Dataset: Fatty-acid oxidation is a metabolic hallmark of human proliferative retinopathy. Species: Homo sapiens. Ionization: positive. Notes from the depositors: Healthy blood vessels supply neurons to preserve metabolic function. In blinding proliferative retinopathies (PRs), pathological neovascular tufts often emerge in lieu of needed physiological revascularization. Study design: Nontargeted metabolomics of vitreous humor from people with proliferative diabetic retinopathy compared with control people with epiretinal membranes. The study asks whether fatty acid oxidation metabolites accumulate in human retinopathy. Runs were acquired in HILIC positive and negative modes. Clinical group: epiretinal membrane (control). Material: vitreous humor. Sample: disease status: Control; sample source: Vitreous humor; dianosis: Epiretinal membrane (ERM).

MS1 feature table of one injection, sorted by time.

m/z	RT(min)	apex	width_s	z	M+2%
248.096	3.71	1.6e5	18	-	-
156.077	3.71	1.3e5	17	-	-
181.061	3.71	7.7e4	16	-	-
174.957	3.73	9.2e4	59	-	-
243.207	3.73	9.0e4	12	-	-
211.071	3.74	2.4e5	17	-	-
247.144	3.74	1.9e5	13	-	-
470.369	3.74	1.2e5	15	-	-
197.988	3.76	5.4e5	54	-	-
277.155	3.76	1.4e5	15	-	-
132.102	3.77	1.0e5	14	-	-
366.067	3.79	3.1e5	6	-	-
129.066	3.80	2.5e5	13	-	-
154.044	3.83	7.6e4	14	-	-
116.071	3.85	1.8e5	7	-	-
330.097	3.87	8.5e4	15	-	-
123.055	3.88	9.0e5	9	1	-
90.055	3.88	4.0e5	9	-	-
169.097	3.88	2.1e5	10	-	-
584.473	3.88	1.4e5	14	1	-
162.076	3.88	1.2e5	12	-	-
132.066	3.89	1.9e5	10	-	-
245.983	3.90	8.2e4	50	-	-
296.115	3.91	2.2e5	8	-	-
183.051	3.92	8.4e4	15	-	-
127.039	3.93	2.5e5	13	-	-
302.071	3.93	1.6e5	9	-	-
97.028	3.94	2.5e5	12	-	-
556.442	3.95	1.7e5	15	-	-
526.432	3.95	1.6e5	66	-	-
241.093	3.95	1.4e5	10	-	-
163.060	3.96	9.9e4	13	-	-
89.060	3.97	6.8e5	13	-	-
206.139	3.97	2.0e5	7	-	-
133.086	3.98	2.5e5	13	-	-
357.167	3.98	2.4e5	9	-	-
213.098	3.98	2.2e5	24	1	-
174.113	3.98	8.6e4	10	-	-
173.078	4.00	2.2e5	12	-	-
542.426	4.01	2.2e5	12	-	-
214.085	4.01	9.7e4	7	-	-
635.456	4.01	7.5e4	11	-	-
130.086	4.03	2.3e5	13	-	-
168.123	4.03	1.8e5	12	-	-
185.128	4.03	1.6e5	8	-	-
528.411	4.04	2.7e5	13	1	-
634.453	4.04	1.9e5	12	-	-
288.950	4.04	1.7e5	30	-	-
250.093	4.04	1.4e5	9	-	-
129.055	4.04	1.2e5	20	-	-
260.955	4.04	1.1e5	30	-	-
147.065	4.05	1.1e5	16	-	-
264.020	4.05	1.1e5	28	-	-
125.090	4.05	7.9e4	44	-	-
151.168	4.06	7.0e5	9	-	-
419.975	4.06	2.7e5	41	-	-
217.107	4.07	5.1e5	12	-	-
341.998	4.07	4.8e5	28	1	-
366.067	4.07	2.6e5	3	-	-
323.987	4.07	9.7e4	32	-	-
83.049	4.07	7.9e4	20	-	-
257.955	4.08	1.6e5	27	-	-
399.347	4.09	7.4e4	137	-	-
218.066	4.10	1.1e5	36	-	-
514.395	4.11	1.3e5	9	1	-
86.060	4.11	3.0e5	12	-	-
245.082	4.11	7.5e4	13	-	-
199.108	4.12	1.8e5	10	-	-
342.044	4.12	1.2e5	35	-	-
245.070	4.12	7.7e4	8	-	-
247.081	4.14	1.7e5	12	-	-
285.047	4.14	1.0e5	46	-	-
213.052	4.15	1.0e6	12	-	-
121.040	4.15	3.7e5	8	-	-
336.053	4.15	1.6e5	62	-	-
223.071	4.15	1.3e5	12	-	-
448.051	4.15	1.1e5	29	-	-
245.070	4.15	7.7e4	11	-	-
191.045	4.17	5.7e5	13	-	-
125.035	4.17	3.3e5	14	-	-
210.059	4.18	1.1e6	14	-	-
227.066	4.18	3.9e5	13	-	-
139.050	4.18	3.9e5	9	-	-
115.050	4.18	2.5e5	8	-	-
259.093	4.18	2.2e5	12	-	-
446.054	4.18	1.5e5	54	-	-
246.074	4.18	9.2e4	14	-	-
338.050	4.18	3.3e5	65	-	-
628.499	4.18	1.3e5	18	1	-
179.041	4.18	1.3e5	57	-	-
147.076	4.18	7.7e4	9	-	-
384.077	4.19	1.6e5	4	-	-
444.057	4.19	1.5e5	45	-	-
177.043	4.19	1.4e5	61	-	-
133.061	4.19	1.4e5	7	-	-
245.083	4.19	9.2e4	12	-	-
267.059	4.20	1.0e6	11	1	-
118.086	4.20	3.0e5	19	-	-
340.047	4.20	2.3e5	65	-	-
570.458	4.20	1.6e5	43	-	-
287.044	4.20	7.4e4	15	-	-
614.484	4.21	1.8e5	25	1	-
170.970	4.21	1.1e5	43	-	-
414.300	4.21	7.7e4	11	-	-
151.050	4.21	7.5e4	13	-	-
204.087	4.22	3.8e5	12	-	-
167.045	4.22	1.7e5	13	-	-
123.080	4.22	1.2e5	40	-	-
211.060	4.22	8.3e4	12	-	-
600.468	4.23	2.4e5	9	1	-
227.212	4.23	2.2e5	15	-	-
270.218	4.23	1.6e5	13	-	-
144.066	4.24	9.3e5	12	-	-
210.053	4.24	7.6e4	13	-	-
169.032	4.25	2.0e5	4	-	-
214.084	4.25	1.3e5	18	-	-
655.316	4.25	1.1e5	5	-	-
169.031	4.25	9.4e4	7	-	-
171.040	4.25	1.8e5	12	-	-
280.120	4.25	9.3e4	8	-	-
368.082	4.25	8.4e4	4	-	-
415.211	4.26	8.3e5	2	1	-
460.269	4.26	1.4e5	2	-	-
586.452	4.27	2.1e5	8	1	-
231.097	4.27	1.6e5	13	-	-
170.033	4.28	4.2e5	12	-	-
112.050	4.28	4.1e5	10	-	-
286.103	4.28	2.8e5	10	1	-
678.479	4.28	2.0e5	7	1	-
392.067	4.28	1.8e5	10	-	-
191.017	4.28	1.6e5	9	-	-
403.010	4.28	9.1e4	10	-	-
573.440	4.28	8.9e4	7	-	-
286.076	4.29	1.2e5	11	-	-
248.076	4.29	9.1e4	14	-	-
373.233	4.30	2.0e5	8	-	-
126.091	4.30	1.3e5	7	-	-
298.097	4.31	1.1e5	6	-	-
130.159	4.31	1.2e6	5	-	-
572.437	4.31	2.7e5	8	-	-
215.175	4.31	1.1e5	8	-	-
201.123	4.31	9.9e4	7	-	-
210.062	4.32	7.2e5	11	-	-
158.118	4.32	4.7e5	7	1	-
214.084	4.32	1.5e5	9	-	-
195.113	4.33	1.2e6	7	1	-
141.041	4.33	5.5e5	12	-	-
213.000	4.33	1.3e5	9	-	-
314.090	4.33	9.4e4	10	-	-
279.053	4.33	9.0e4	10	-	-
144.102	4.34	2.8e5	7	-	-
401.964	4.35	1.2e5	35	-	-
270.958	4.35	9.6e4	12	-	-
169.039	4.36	2.0e5	8	-	-
185.030	4.36	1.3e5	10	-	-
211.066	4.36	7.5e4	10	-	-
133.086	4.37	2.1e5	12	-	-
147.011	4.37	8.6e4	10	-	-
138.055	4.38	2.3e5	10	-	-
558.421	4.38	1.3e5	7	1	-
154.063	4.38	9.8e4	6	-	-
177.112	4.38	8.2e4	12	-	-
77.039	4.38	1.0e5	4	-	-
366.067	4.39	6.5e5	3	-	-
171.138	4.40	1.2e5	259	-	-
200.143	4.40	8.4e4	4	-	-
232.064	4.40	8.3e4	7	-	-
82.945	4.41	2.0e5	19	-	-
214.095	4.41	1.8e5	22	-	-
672.526	4.41	1.2e5	8	1	-
282.994	4.41	7.6e4	10	-	-
658.510	4.42	1.5e5	16	-	-
77.039	4.43	7.5e4	5	-	-
214.084	4.44	1.9e5	18	-	-
214.085	4.44	1.6e5	10	-	-
234.222	4.44	1.2e5	4	-	-
220.206	4.45	8.5e4	5	-	-
644.494	4.47	1.4e5	8	-	-
169.061	4.47	1.2e5	9	-	-
206.190	4.48	1.1e5	5	-	-
102.066	4.49	1.1e6	6	1	-
220.081	4.49	1.2e5	10	-	-
227.139	4.49	7.4e4	8	-	-
88.039	4.51	9.0e5	7	1	-
550.629	4.51	8.0e5	5	1	7
116.034	4.51	2.9e5	6	-	-
302.071	4.51	1.5e5	20	-	-
74.024	4.51	1.2e5	5	-	-
70.029	4.51	8.7e4	7	-	-
77.038	4.51	8.5e4	3	-	-
199.083	4.52	1.6e5	13	-	-
630.479	4.52	1.5e5	6	1	-
171.088	4.52	1.1e5	12	-	-
185.092	4.52	1.1e5	8	-	-
187.071	4.52	8.1e4	10	-	-
190.071	4.52	4.7e5	12	1	-
172.060	4.52	2.5e5	12	-	-
522.597	4.52	2.1e5	7	1	-
248.059	4.52	1.6e5	9	-	-
722.505	4.52	1.3e5	7	1	-
